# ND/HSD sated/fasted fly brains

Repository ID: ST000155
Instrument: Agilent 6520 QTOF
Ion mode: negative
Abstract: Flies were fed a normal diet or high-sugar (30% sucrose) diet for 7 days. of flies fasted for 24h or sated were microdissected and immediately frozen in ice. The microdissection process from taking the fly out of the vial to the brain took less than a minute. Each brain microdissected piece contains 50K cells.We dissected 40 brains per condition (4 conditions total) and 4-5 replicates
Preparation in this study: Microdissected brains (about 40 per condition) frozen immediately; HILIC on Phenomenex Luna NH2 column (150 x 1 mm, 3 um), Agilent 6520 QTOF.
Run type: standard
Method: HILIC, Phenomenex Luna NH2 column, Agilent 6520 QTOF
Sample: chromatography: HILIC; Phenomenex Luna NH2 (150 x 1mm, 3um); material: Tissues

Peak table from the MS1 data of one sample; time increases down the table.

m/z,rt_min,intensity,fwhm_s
372.864,29.54,8.5e2,45
287.910,29.55,1.1e3,23
114.926,29.55,9.8e2,79
417.071,29.57,6.7e2,6
275.879,29.57,6.5e2,29
595.781,29.59,8.8e2,12
416.872,29.60,1.0e3,42
138.939,29.60,8.8e2,22
516.799,29.60,7.8e2,32
235.183,29.62,1.0e3,16
233.045,29.64,9.5e2,13
59.015,29.65,1.1e3,24
285.098,29.67,1.3e3,41
196.904,29.67,1.1e3,42
330.915,29.67,9.8e2,23
199.172,29.67,8.1e2,13
247.047,29.69,8.3e2,18
173.078,29.70,7.5e2,15
434.972,29.70,6.5e2,17
413.875,29.72,1.2e3,29
227.202,29.74,8.8e2,42
366.883,29.74,6.9e2,10
956.974,29.75,1.8e3,56
551.811,29.75,6.5e2,7
478.837,29.75,6.5e2,13
134.973,29.75,6.3e2,44
293.890,29.77,1.5e3,25
490.800,29.79,9.0e2,72
253.020,29.79,7.7e2,24
983.988,29.79,6.7e2,6
364.890,29.80,1.1e3,126
691.976,29.80,9.3e2,181
173.075,29.80,7.7e2,29
366.888,29.80,6.5e2,10
212.912,29.82,7.1e2,18
294.888,29.84,1.2e3,15
287.914,29.84,9.0e2,15
120.039,29.85,9.6e2,22
272.882,29.85,8.1e2,26
374.857,29.85,6.2e2,10
318.887,29.87,1.6e3,37
186.974,29.87,1.5e3,23
434.966,29.87,6.0e2,8
283.264,29.89,1.2e3,50
205.159,29.90,6.7e2,20
214.913,29.92,1.4e3,34
596.803,29.92,8.2e2,14
150.936,29.94,1.5e3,116
177.040,29.94,1.2e3,40
413.823,29.95,1.1e3,24
314.901,29.95,7.7e2,19
174.060,29.95,6.8e2,18
439.113,29.95,6.2e2,19
143.107,29.97,1.1e3,8
339.897,29.97,7.9e2,34
379.908,29.97,7.2e2,67
380.908,29.99,1.2e3,6
1031.978,29.99,7.3e2,36
478.837,29.99,6.9e2,94
502.834,29.99,6.4e2,8
253.017,30.00,8.9e2,11
435.080,30.00,8.6e2,17
434.968,30.04,8.0e2,16
371.868,30.05,6.9e2,49
276.930,30.09,7.3e2,9
1015.985,30.10,7.1e2,26
502.839,30.10,6.5e2,8
658.791,30.10,6.5e2,93
595.787,30.12,7.0e2,27
356.993,30.14,1.2e3,62
374.851,30.14,9.4e2,6
195.031,30.14,6.0e2,19
293.891,30.15,1.3e3,25
380.904,30.15,1.1e3,68
630.794,30.15,6.4e2,29
214.914,30.17,1.3e3,79
314.901,30.17,8.7e2,9
260.920,30.17,8.0e2,27
120.039,30.17,6.5e2,8
501.836,30.19,7.9e2,11
1042.040,30.19,6.2e2,51
434.972,30.20,7.6e2,24
358.879,30.22,1.1e3,43
199.169,30.22,8.3e2,26
442.870,30.22,8.2e2,55
212.911,30.22,6.5e2,7
353.860,30.22,6.5e2,23
194.938,30.25,1.7e3,70
235.181,30.25,1.2e3,63
171.139,30.27,1.1e3,62
691.970,30.27,9.1e2,29
196.903,30.27,7.4e2,26
657.797,30.29,6.8e2,9
285.097,30.30,1.4e3,21
152.933,30.30,1.0e3,27
477.839,30.34,1.2e3,109
272.879,30.34,6.9e2,8
194.935,30.35,1.3e3,9
430.830,30.37,1.0e3,6
177.043,30.37,8.5e2,13
